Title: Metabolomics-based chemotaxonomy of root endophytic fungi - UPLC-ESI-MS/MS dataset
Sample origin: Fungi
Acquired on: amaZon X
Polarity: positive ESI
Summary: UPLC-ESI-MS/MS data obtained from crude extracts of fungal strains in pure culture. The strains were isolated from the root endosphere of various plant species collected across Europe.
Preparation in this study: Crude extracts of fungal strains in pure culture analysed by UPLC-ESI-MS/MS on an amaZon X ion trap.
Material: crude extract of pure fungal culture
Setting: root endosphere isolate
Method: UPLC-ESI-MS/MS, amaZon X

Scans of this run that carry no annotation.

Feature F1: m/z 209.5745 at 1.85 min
191.067 999
133.097 195
162.978 152
149.060 127
164.967 123
123.055 105
131.030 103
135.012 97
163.174 92
105.082 92
191.886 86
147.087 68
167.075 66
109.084 66
158.928 52

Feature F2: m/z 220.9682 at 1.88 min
191.037 999
107.118 505
203.052 457
219.013 404
121.108 296
207.929 284
163.073 280
212.053 257
135.039 234
111.085 228
179.960 204
149.179 174

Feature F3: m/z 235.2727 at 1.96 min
189.108 999
191.128 819
159.130 779
175.065 665
203.095 617
217.018 462
219.036 411
147.051 406
157.080 404
131.102 391
176.129 386
206.996 382
185.062 370
193.038 273
215.070 233
151.094 231
215.985 224
189.950 221
144.116 188
220.068 175
204.990 159
139.049 157

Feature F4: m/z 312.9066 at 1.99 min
218.994 999
109.139 616
257.210 508
294.193 419
265.114 325
293.108 306
123.133 254
293.975 254
255.090 232
293.306 221
201.258 215
241.209 207
239.126 203
251.991 182
311.047 172
252.961 169
292.819 160
294.953 158
132.991 149
285.041 149
242.938 145
139.073 143

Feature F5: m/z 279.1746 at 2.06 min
219.033 999
208.025 459
259.077 371
261.186 300
260.088 264
234.008 232
263.930 215
209.135 205
177.059 205
220.164 199
207.059 197
250.005 196
258.025 161
135.108 158
149.095 145
184.090 137
109.061 132
123.136 128
263.064 118
120.995 114
145.157 110
267.288 110

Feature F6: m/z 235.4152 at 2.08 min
159.125 999
189.134 862
203.071 603
191.135 503
176.101 486
175.110 429
217.116 417
185.049 278
219.048 270
189.918 218
207.009 210
157.121 190
177.004 182
192.972 172
149.110 171
142.055 163
215.041 154
147.073 144
161.024 144
165.172 122
193.938 121
220.017 109

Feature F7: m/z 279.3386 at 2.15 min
219.036 999
208.101 985
260.088 301
261.117 284
121.123 250
234.161 240
159.020 235
258.961 192
220.003 191
210.182 180
207.079 173
255.986 170
153.097 167
135.103 155
232.057 153
238.849 135
233.035 130
163.054 130
191.042 126
145.156 124
235.023 120
209.089 115

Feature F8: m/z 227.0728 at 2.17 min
183.006 999
207.129 841
209.035 593
165.129 276
179.167 158
193.122 146
143.053 141
166.984 128
197.049 123
211.030 109
185.094 108
166.133 107
147.102 96
123.055 86
206.022 78
153.050 77
137.088 68
216.116 68
133.144 66
201.923 65
202.884 65
120.865 60

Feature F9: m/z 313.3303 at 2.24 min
294.012 999
296.160 722
295.151 664
221.189 557
237.233 470
123.123 406
271.174 387
239.235 381
165.069 380
107.107 352
296.867 322
247.304 322
252.005 315
213.061 314
236.030 293
265.985 291
243.074 290
249.034 285
269.122 274
308.181 259
268.018 255
278.991 247

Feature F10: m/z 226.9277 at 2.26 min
183.039 999
209.081 717
207.007 708
210.945 287
179.128 264
165.091 260
201.925 163
193.050 148
169.102 117
167.146 95
141.171 95
113.101 83
171.020 83
211.915 80
131.865 71
184.878 67
189.071 67
208.238 64
217.053 63
190.166 59
214.116 55
105.116 53

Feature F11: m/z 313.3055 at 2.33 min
172.192 999
109.102 802
257.170 796
293.168 795
237.242 774
272.935 721
294.052 597
277.132 588
295.123 575
103.010 465
265.986 453
238.948 452
123.013 439
295.948 429
300.366 425
199.995 422
287.912 418
292.015 405
267.156 405
248.115 403
233.930 390
249.021 362

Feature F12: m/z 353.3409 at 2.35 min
307.100 999
219.019 172
334.104 107
308.043 102
335.136 74
335.975 70
215.013 61
337.925 57
337.151 51
292.889 46
332.769 42
330.079 40
323.009 40
253.065 39
339.953 37
306.112 35
289.953 34
345.056 33
333.381 32
211.209 30
291.137 30
219.998 28

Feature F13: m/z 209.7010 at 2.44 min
191.023 999
163.150 608
200.051 247
133.019 223
144.959 209
189.116 204
148.979 197
149.960 193
192.067 181
186.866 161
120.053 158
131.928 158
193.049 157
189.994 136
165.117 135

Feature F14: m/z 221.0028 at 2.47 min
191.018 999
111.092 636
123.046 507
133.063 461
200.952 358
202.019 315
120.037 308
210.084 266
209.034 246
177.189 240
174.100 224
192.888 213

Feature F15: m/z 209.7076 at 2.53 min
191.050 999
163.123 271
192.063 261
165.106 204
159.083 192
166.897 161
105.049 131
135.022 123
133.048 120
138.146 101
119.115 99
153.053 99
195.147 79

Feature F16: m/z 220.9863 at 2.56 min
190.975 999
175.122 611
111.081 465
121.024 432
177.172 335
161.012 299
107.147 230
219.277 211
188.995 197
208.803 192
116.147 190
200.990 185
210.977 177
137.113 171
154.147 164
219.021 164
197.959 162
203.006 149
178.113 148
200.209 145

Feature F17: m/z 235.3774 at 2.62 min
175.128 999
203.074 743
218.980 727
191.163 720
159.182 658
207.003 514
189.952 513
157.117 458
215.150 410
189.078 399
176.107 379
217.135 338
185.097 334
179.093 240
147.147 227
233.866 197
187.180 185
177.940 158
151.121 158
216.064 156
207.907 154
131.112 148

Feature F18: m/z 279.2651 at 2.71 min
219.050 999
208.133 341
219.979 275
261.185 182
237.139 182
201.159 169
205.029 152
259.952 151
130.960 145
191.117 125
184.050 106
136.000 103
175.154 100
249.066 100
173.150 99
135.098 93
254.899 91
218.040 90
251.023 90
238.144 85
168.033 83
167.061 79

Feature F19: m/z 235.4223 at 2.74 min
207.053 999
159.147 999
219.031 809
191.091 806
189.088 782
189.960 781
175.074 770
185.093 738
147.189 586
217.068 551
203.010 455
176.151 380
215.115 324
203.965 320
138.944 230
131.122 212
160.968 204
157.896 202
193.022 199
133.096 195
157.060 181
219.964 175

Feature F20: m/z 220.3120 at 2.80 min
202.108 999
161.136 648
201.110 178
191.120 145
173.125 102
199.991 94
176.899 81
202.911 59
211.022 54
189.933 52
130.928 43
193.772 37
178.212 33
141.897 32
183.084 32
173.889 28

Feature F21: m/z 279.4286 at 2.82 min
219.038 999
208.146 671
219.964 389
233.066 218
261.095 213
260.052 204
275.337 167
121.085 161
135.176 157
147.080 154
244.119 143
207.015 143
263.026 140
177.033 126
233.936 123
243.104 122
230.072 120
209.136 111
168.068 109
200.022 107
173.069 97
276.007 95

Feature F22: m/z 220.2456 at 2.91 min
202.144 999
191.048 663
201.036 531
172.979 380
126.991 225
213.811 219
208.927 205
161.012 199
195.869 194
194.928 183
189.116 173
201.818 161
161.176 154

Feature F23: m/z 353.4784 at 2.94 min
307.118 999
218.975 227
308.129 212
334.144 125
336.082 52
306.071 35
337.011 34
334.882 33
335.219 33
331.997 32
318.002 29
288.007 27
284.990 27
192.975 25
219.977 25
294.869 25
323.910 22
317.290 21

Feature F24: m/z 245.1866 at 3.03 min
217.127 999
226.108 591
120.154 495
224.921 433
158.964 370
227.166 341
236.033 285
214.991 245
198.019 221
198.883 219
207.963 211
221.843 209
197.234 203
233.024 199
184.957 195
174.115 160
175.145 159
211.148 158
242.935 154
228.923 152
147.128 147
225.120 145

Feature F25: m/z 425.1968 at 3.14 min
406.952 999
408.056 999
407.223 682
423.205 654
360.237 414
394.017 338
379.149 307
404.180 293
401.820 291
362.983 275
361.067 271
389.864 259
383.085 251
381.880 250
233.094 223
307.089 220
406.121 215
417.677 215
403.822 208
397.137 206
325.015 201
332.871 200

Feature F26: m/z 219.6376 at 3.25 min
190.968 999
209.098 954
200.107 855
162.986 793
201.886 519
114.958 475
201.032 459
193.867 452
177.160 409
191.933 382
151.147 359

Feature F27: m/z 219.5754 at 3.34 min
173.048 999
201.097 717
199.009 668
121.132 500
191.083 471
213.749 395
132.053 372
176.866 345
175.095 319

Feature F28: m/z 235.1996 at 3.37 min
219.057 999
191.100 894
159.110 849
189.080 801
203.143 721
147.071 523
185.057 502
205.036 475
175.112 447
161.007 445
157.148 434
189.946 430
142.105 424
206.948 418
193.044 410
176.149 354
217.085 321
214.954 234
137.134 219
210.995 210
157.998 207
144.100 206

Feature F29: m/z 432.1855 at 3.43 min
235.998 999
351.090 285
412.111 255
415.115 224
413.103 194
396.979 160
272.038 130
384.046 128
414.033 116
396.175 114
395.880 114
220.028 101
408.951 99
385.125 99
372.720 96
386.359 95
413.481 95
421.196 93
395.088 90
310.158 90
235.039 86
271.780 81

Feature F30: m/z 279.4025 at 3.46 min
219.029 999
220.027 568
208.062 271
263.032 229
209.143 225
233.979 213
260.993 212
135.137 188
264.013 171
254.145 154
180.952 152
221.185 136
260.016 122
234.888 113
203.053 112
254.894 104
232.984 101
262.081 100
121.032 98
247.002 94
189.026 90
251.028 89
